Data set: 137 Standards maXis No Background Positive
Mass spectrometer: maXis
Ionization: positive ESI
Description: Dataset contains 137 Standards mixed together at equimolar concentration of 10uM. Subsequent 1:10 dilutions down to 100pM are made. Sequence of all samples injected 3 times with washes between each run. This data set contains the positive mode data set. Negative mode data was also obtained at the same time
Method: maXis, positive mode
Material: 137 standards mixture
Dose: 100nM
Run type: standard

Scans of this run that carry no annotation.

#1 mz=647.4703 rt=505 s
Product m/z | Intensity
647.4694 | 1000
314.8959 | 128
84.9621 | 102
163.0063 | 100
418.2675 | 97
258.8160 | 95
301.2331 | 95
296.8946 | 94
645.4612 | 91
242.8430 | 89
112.9450 | 88
301.2090 | 88
260.8563 | 85
449.7919 | 85
308.9414 | 83
424.1753 | 81
438.7845 | 81
291.9452 | 80
302.7912 | 80
210.9392 | 78
198.8608 | 77
415.9979 | 77
579.8931 | 74
187.0598 | 72
331.9042 | 72
286.8825 | 70
298.9087 | 70
388.9422 | 70

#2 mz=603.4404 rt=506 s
Product m/z | Intensity
603.4424 | 1000
484.9843 | 78
107.9685 | 77
330.0344 | 63
601.3866 | 61
80.9482 | 59
177.1086 | 56
362.9249 | 56
194.9250 | 56
288.8691 | 56
273.0004 | 55
304.1556 | 55
318.8948 | 55
437.1287 | 54
600.1441 | 51
599.3700 | 50
279.9549 | 49
293.2408 | 49
418.2065 | 49
213.0695 | 47
335.1899 | 47
117.9860 | 47
327.1660 | 47
377.9030 | 47
504.7822 | 47
185.1127 | 45
258.9056 | 45
262.1786 | 44

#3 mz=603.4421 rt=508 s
Product m/z | Intensity
603.4431 | 1000
118.9770 | 131
477.2228 | 121
184.8855 | 115
311.2553 | 113
357.2701 | 111
268.9491 | 108
96.9200 | 100
196.8810 | 100
358.7634 | 100
427.1528 | 100
228.9340 | 96
387.3168 | 96
132.9865 | 95
278.9944 | 93
350.9854 | 93
385.7847 | 93
519.7646 | 91
432.3246 | 90
168.1426 | 88
185.8843 | 88
385.1719 | 86
248.8712 | 85
332.8645 | 85
380.7681 | 85
174.9957 | 81
367.2169 | 81
82.9439 | 80

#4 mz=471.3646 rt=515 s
Product m/z | Intensity
471.3644 | 1000
306.0969 | 195
412.4177 | 190
244.0465 | 188
132.0894 | 185
287.1737 | 177
167.9932 | 169
143.0841 | 161
372.7731 | 156
391.1920 | 151
191.0065 | 148
306.2917 | 148
158.0147 | 146
469.2056 | 146
77.8712 | 143
176.9817 | 143
301.1711 | 143
159.1136 | 141
238.9585 | 141
195.0805 | 138
288.2749 | 138
170.9902 | 135
184.8939 | 130
296.9666 | 130
293.8676 | 128
190.9543 | 125
279.1042 | 125
321.2386 | 125

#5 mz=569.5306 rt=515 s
Product m/z | Intensity
569.5332 | 1000
109.1035 | 334
317.2469 | 241
184.8875 | 204
313.2156 | 195
239.2505 | 167
68.9005 | 165
131.0876 | 165
194.1265 | 163
360.0110 | 161
80.0617 | 158
226.9502 | 158
115.8408 | 150
117.0808 | 143
315.2030 | 143
99.0630 | 141
551.7408 | 137
567.1441 | 132
80.9447 | 130
152.0153 | 130
329.1647 | 130
407.0936 | 128
87.0046 | 126
100.0628 | 126
97.1021 | 124
383.3172 | 124
477.1188 | 124
524.4208 | 124

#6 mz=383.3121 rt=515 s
Product m/z | Intensity
383.3122 | 1000
155.0871 | 87
336.3228 | 85
137.0939 | 80
346.8266 | 75
363.3303 | 75
362.1717 | 70
286.7984 | 69
326.7974 | 68
364.2251 | 66
197.0429 | 64
270.7976 | 64
321.1673 | 63
161.9674 | 62
218.0112 | 62
227.1029 | 62
323.1440 | 62
231.0927 | 57
167.9906 | 56
292.2782 | 56
381.2416 | 55
190.8856 | 54
184.1700 | 48
314.1309 | 48
329.9045 | 48
331.2237 | 48
381.1562 | 48
239.2227 | 45

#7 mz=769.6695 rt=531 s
Product m/z | Intensity
769.6724 | 1000
213.0095 | 418
229.0040 | 325
197.0112 | 271
247.0082 | 261
194.9956 | 254
179.0045 | 205
211.9944 | 184
180.9843 | 179
198.9866 | 177
436.2798 | 162
517.4028 | 154
230.0029 | 148
214.9831 | 137
110.0587 | 130
281.1046 | 130
185.9982 | 127
150.8704 | 120
231.0003 | 120
177.2065 | 118
197.9794 | 116
689.3710 | 114
215.0247 | 112
487.3690 | 112
126.9136 | 111
242.0383 | 111
269.0930 | 111
345.0482 | 111

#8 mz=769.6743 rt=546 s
Product m/z | Intensity
769.6721 | 1000
213.0063 | 554
229.0026 | 515
197.0109 | 452
194.9960 | 411
247.0117 | 377
179.0023 | 337
214.9879 | 283
210.9913 | 242
164.9893 | 235
214.0094 | 221
267.0880 | 196
230.0017 | 188
435.2763 | 182
450.2945 | 172
198.9916 | 167
215.9913 | 156
281.1087 | 153
180.9804 | 150
196.9801 | 150
436.2822 | 148
166.9925 | 134
195.9947 | 126
451.2676 | 126
300.0834 | 113
141.1645 | 111
184.8972 | 111
266.0751 | 111

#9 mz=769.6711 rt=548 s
Product m/z | Intensity
769.6718 | 1000
213.0060 | 259
229.0007 | 250
179.0010 | 234
197.0123 | 183
247.0096 | 176
435.2746 | 174
281.1019 | 172
196.9720 | 165
210.9922 | 152
196.0011 | 140
183.0011 | 126
180.9795 | 125
198.9884 | 122
297.0984 | 120
437.2759 | 112
214.0069 | 108
215.0077 | 105
233.9958 | 101
249.0804 | 100
230.0002 | 94
231.0176 | 94
80.9483 | 92
436.2761 | 92
248.0103 | 88
252.0237 | 88
194.9958 | 85
469.2916 | 84

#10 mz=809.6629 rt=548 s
Product m/z | Intensity
809.6675 | 1000
769.6812 | 229
771.6859 | 160
495.6636 | 130
580.9136 | 121
293.1389 | 119
308.8368 | 115
535.1784 | 115
210.9971 | 110
188.9079 | 108
782.9818 | 104
207.2026 | 103
470.4037 | 101
537.3144 | 99
579.6158 | 97
338.3640 | 96
352.2569 | 96
694.6217 | 96
173.1154 | 94
249.0722 | 94
287.1791 | 94
315.3055 | 94
483.1215 | 92
566.6379 | 92
167.1621 | 90
216.9202 | 90
419.1342 | 90
429.1606 | 90

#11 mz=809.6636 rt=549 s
Product m/z | Intensity
809.6622 | 1000
117.0873 | 20
574.4915 | 13
770.6771 | 13
559.0491 | 13
806.5016 | 13
434.8333 | 12
776.3045 | 12
365.7633 | 12
771.6761 | 12
457.1961 | 12
152.0128 | 12
197.0150 | 11
178.9988 | 11
300.0818 | 11
320.0710 | 11
555.8340 | 11
369.0822 | 11
595.2355 | 11
281.1137 | 10
427.1982 | 10
530.1675 | 10
583.1385 | 10
763.1223 | 10
351.7830 | 10
744.4674 | 10
785.5923 | 10
383.0964 | 10

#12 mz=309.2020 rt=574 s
Product m/z | Intensity
200.8526 | 1000
100.0736 | 758
137.0100 | 726
218.8668 | 695
158.1646 | 684
155.0202 | 663
237.8870 | 653
142.1249 | 632
172.1697 | 632
181.1125 | 632
146.9574 | 579
209.0724 | 579
246.2282 | 558
128.1033 | 547
213.1159 | 537
124.0852 | 526
197.9731 | 526
249.9103 | 526
255.9011 | 526
140.8764 | 516
290.8863 | 516
186.1853 | 505
116.1020 | 495
84.9713 | 484
118.9944 | 484
149.0761 | 474
307.1619 | 474
123.0797 | 463

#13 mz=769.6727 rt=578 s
Product m/z | Intensity
769.6689 | 1000
229.0013 | 556
197.0151 | 397
213.0064 | 395
194.9958 | 348
210.9899 | 293
179.0011 | 285
449.2935 | 246
164.9858 | 215
214.9857 | 208
281.1060 | 208
267.0868 | 141
249.0828 | 140
247.0102 | 131
223.0309 | 130
284.0854 | 129
435.2797 | 129
198.9917 | 126
436.2849 | 125
196.9791 | 119
230.0000 | 116
263.1075 | 115
183.0010 | 106
195.9968 | 104
231.0071 | 103
182.9795 | 96
282.1053 | 93
180.9769 | 92

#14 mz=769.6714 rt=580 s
Product m/z | Intensity
769.6682 | 1000
229.0014 | 394
213.0072 | 359
197.0110 | 337
178.9999 | 246
214.9860 | 227
194.9956 | 212
198.9901 | 190
195.9961 | 137
179.9977 | 135
449.2940 | 116
281.1095 | 112
267.0858 | 108
210.9912 | 107
232.9957 | 99
435.2800 | 98
214.0101 | 92
263.0950 | 92
215.0198 | 89
164.9863 | 86
198.0116 | 84
231.0186 | 80
283.0851 | 79
268.0889 | 77
265.0765 | 77
211.9876 | 75
182.9915 | 73
216.9993 | 73

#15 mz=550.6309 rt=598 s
Product m/z | Intensity
550.6271 | 1000
184.8843 | 151
131.0975 | 141
117.9645 | 107
188.0863 | 93
223.1272 | 83
299.3731 | 76
206.9993 | 75
359.3703 | 75
438.3602 | 75
219.8816 | 73
223.8851 | 72
352.2905 | 69
480.3073 | 69
158.9633 | 68
179.1384 | 67
205.1902 | 67
156.9495 | 65
509.3890 | 65
287.1084 | 64
381.2303 | 64
503.3930 | 63
364.7943 | 61
383.3797 | 61
465.2654 | 61
225.9183 | 59
299.0623 | 59
300.3576 | 59

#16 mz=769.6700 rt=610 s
Product m/z | Intensity
769.6717 | 1000
228.9997 | 565
197.0105 | 417
179.0030 | 328
194.9990 | 311
213.0073 | 272
214.9870 | 169
180.9822 | 139
210.9959 | 139
230.9907 | 131
199.9922 | 130
298.1076 | 117
198.9925 | 114
281.1106 | 113
195.9990 | 108
437.2828 | 102
231.0128 | 101
196.9747 | 98
229.9969 | 98
267.0900 | 97
164.9853 | 91
171.0163 | 91
180.0011 | 90
247.0084 | 89
214.0109 | 88
216.9993 | 79
283.0889 | 78
138.8241 | 76

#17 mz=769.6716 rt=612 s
Product m/z | Intensity
769.6716 | 1000
194.9958 | 511
229.0016 | 410
213.0074 | 384
178.9998 | 272
214.9870 | 244
247.0118 | 226
210.9914 | 200
164.9837 | 168
197.0098 | 156
449.2924 | 154
180.9786 | 150
196.9759 | 118
232.9957 | 117
281.1060 | 107
214.0126 | 103
180.0004 | 101
248.9874 | 101
249.0784 | 96
265.0810 | 95
198.9968 | 94
217.0001 | 85
285.8667 | 80
450.2889 | 80
181.0053 | 79
197.0401 | 79
215.9916 | 78
143.1079 | 76

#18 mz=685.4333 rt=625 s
Product m/z | Intensity
685.4318 | 1000
311.2979 | 86
403.2286 | 75
431.3297 | 75
423.7583 | 71
383.2359 | 70
217.9316 | 67
556.0503 | 67
683.3304 | 67
113.0930 | 66
251.0937 | 66
120.0530 | 65
198.9060 | 63
256.8220 | 61
412.3128 | 60
683.5013 | 58
629.4613 | 57
101.0696 | 55
330.9311 | 55
670.0970 | 54
403.9155 | 53
496.2881 | 53
123.0512 | 52
425.2820 | 52
637.5922 | 52
309.1934 | 51
400.2005 | 51
610.3959 | 51

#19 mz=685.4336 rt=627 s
Product m/z | Intensity
685.4376 | 1000
112.0511 | 141
399.2786 | 120
426.1395 | 117
171.0191 | 105
286.0184 | 99
195.1308 | 94
275.1928 | 94
314.7801 | 91
641.9168 | 87
496.2649 | 86
682.5015 | 84
343.0171 | 82
665.4381 | 79
497.2854 | 77
421.2333 | 73
514.2467 | 73
325.1597 | 70
343.7575 | 66
344.2147 | 65
268.3045 | 63
664.4436 | 63
441.2874 | 61
448.4741 | 61
609.3849 | 61
393.3069 | 59
424.2703 | 59
492.9328 | 59

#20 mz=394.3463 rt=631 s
Product m/z | Intensity
394.3464 | 1000
134.0975 | 240
392.3847 | 116
364.9658 | 94
150.0390 | 91
252.1849 | 90
174.9977 | 88
182.0182 | 88
283.2245 | 88
227.1302 | 87
297.1417 | 87
297.3062 | 87
169.9885 | 85
173.0083 | 84
179.1412 | 82
106.0602 | 81
226.9505 | 81
106.0214 | 78
165.9794 | 78
199.9616 | 78
355.2483 | 78
167.9883 | 75
213.0382 | 75
159.0285 | 69
215.1234 | 67
281.1792 | 67
156.0146 | 64
257.0190 | 64

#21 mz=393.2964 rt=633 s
Product m/z | Intensity
110.1025 | 1000
172.9873 | 940
149.0217 | 855
313.2017 | 783
370.2904 | 783
147.0757 | 759
375.3763 | 747
158.9633 | 723
160.0026 | 711
79.9480 | 699
133.0898 | 675
134.0970 | 663
349.2003 | 663
172.1178 | 639
87.0417 | 603
263.2357 | 603
259.0914 | 590
142.9986 | 566
226.9510 | 566
177.0876 | 554
158.9934 | 542
334.2264 | 542
137.9215 | 530
301.0574 | 530
347.2195 | 518
184.8965 | 506
228.2309 | 494
183.0818 | 482

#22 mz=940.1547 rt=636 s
Product m/z | Intensity
173.1527 | 1000
117.0909 | 560
115.1143 | 464
429.2800 | 447
214.1558 | 404
231.1977 | 382
273.1905 | 382
186.1252 | 375
285.8639 | 356
243.1798 | 327
272.1999 | 291
185.1366 | 289
175.1305 | 279
247.8313 | 274
272.7055 | 252
232.1916 | 231
311.2125 | 216
233.1787 | 207
139.0775 | 202
177.1135 | 202
371.2389 | 202
446.3256 | 183
810.6638 | 183
324.9089 | 178
405.3133 | 178
342.2335 | 176
232.1522 | 173
302.2145 | 173

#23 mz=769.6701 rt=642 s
Product m/z | Intensity
769.6729 | 1000
197.0121 | 728
229.0031 | 417
180.9791 | 387
213.0069 | 377
232.9981 | 313
247.0118 | 280
435.2823 | 242
215.9836 | 214
117.0896 | 198
231.0106 | 194
214.9897 | 185
313.1949 | 185
179.0016 | 179
210.9898 | 177
194.9964 | 175
248.1791 | 165
281.1058 | 159
198.9967 | 157
196.9927 | 149
346.2536 | 149
268.0864 | 147
408.3144 | 145
182.9938 | 143
216.9922 | 143
436.3235 | 141
297.0981 | 137
197.0460 | 135

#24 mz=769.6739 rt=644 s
Product m/z | Intensity
769.6743 | 1000
229.0041 | 346
247.0128 | 256
194.9973 | 238
197.0124 | 229
469.2929 | 200
281.1058 | 181
179.0035 | 156
449.2911 | 155
180.0019 | 152
267.0851 | 142
198.9894 | 140
200.9920 | 132
284.0887 | 132
263.1007 | 120
766.6734 | 120
171.0582 | 113
309.1205 | 111
348.9039 | 107
435.2766 | 107
182.9584 | 105
214.0087 | 105
48.9596 | 102
249.0099 | 102
213.0057 | 101
214.9849 | 101
231.0044 | 99
279.0883 | 99

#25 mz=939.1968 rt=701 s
Product m/z | Intensity
173.1531 | 1000
243.1743 | 590
272.1923 | 507
214.1579 | 503
301.2201 | 458
289.2419 | 406
233.1778 | 391
175.1334 | 322
115.1115 | 311
487.3276 | 294
244.1626 | 281
231.1948 | 279
186.1215 | 257
313.1992 | 246
117.0917 | 231
185.1339 | 229
321.9625 | 203
415.2850 | 194
503.3500 | 188
344.2365 | 168
493.9966 | 166
209.9877 | 162
232.2104 | 160
273.1912 | 160
235.1571 | 158
228.8260 | 156
247.8408 | 153
428.2856 | 153

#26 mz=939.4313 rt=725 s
Product m/z | Intensity
173.1535 | 1000
186.1264 | 362
214.1541 | 362
175.1325 | 327
115.1118 | 297
243.1767 | 293
272.1942 | 242
437.2912 | 230
231.1949 | 228
486.3428 | 209
117.0938 | 201
233.1751 | 181
227.8167 | 169
662.4531 | 165
603.4250 | 163
176.1365 | 150
116.1154 | 146
429.2786 | 146
350.2264 | 140
389.9233 | 140
101.0976 | 138
301.2218 | 136
525.3485 | 136
838.6516 | 136
135.1064 | 132
185.1360 | 132
273.2007 | 132
371.2411 | 132

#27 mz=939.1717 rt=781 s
Product m/z | Intensity
173.1530 | 1000
214.1592 | 636
185.1368 | 557
233.1725 | 507
272.1947 | 433
243.1711 | 371
175.1348 | 332
186.1267 | 312
301.2167 | 280
115.1076 | 262
256.1629 | 252
313.1966 | 230
231.1945 | 210
117.0889 | 205
571.4337 | 188
350.7409 | 181
145.1034 | 178
511.8925 | 173
382.9488 | 171
429.2763 | 171
581.3992 | 171
285.8709 | 166
215.1458 | 163
409.7867 | 163
347.2722 | 161
131.1206 | 158
405.3184 | 158
437.3006 | 158
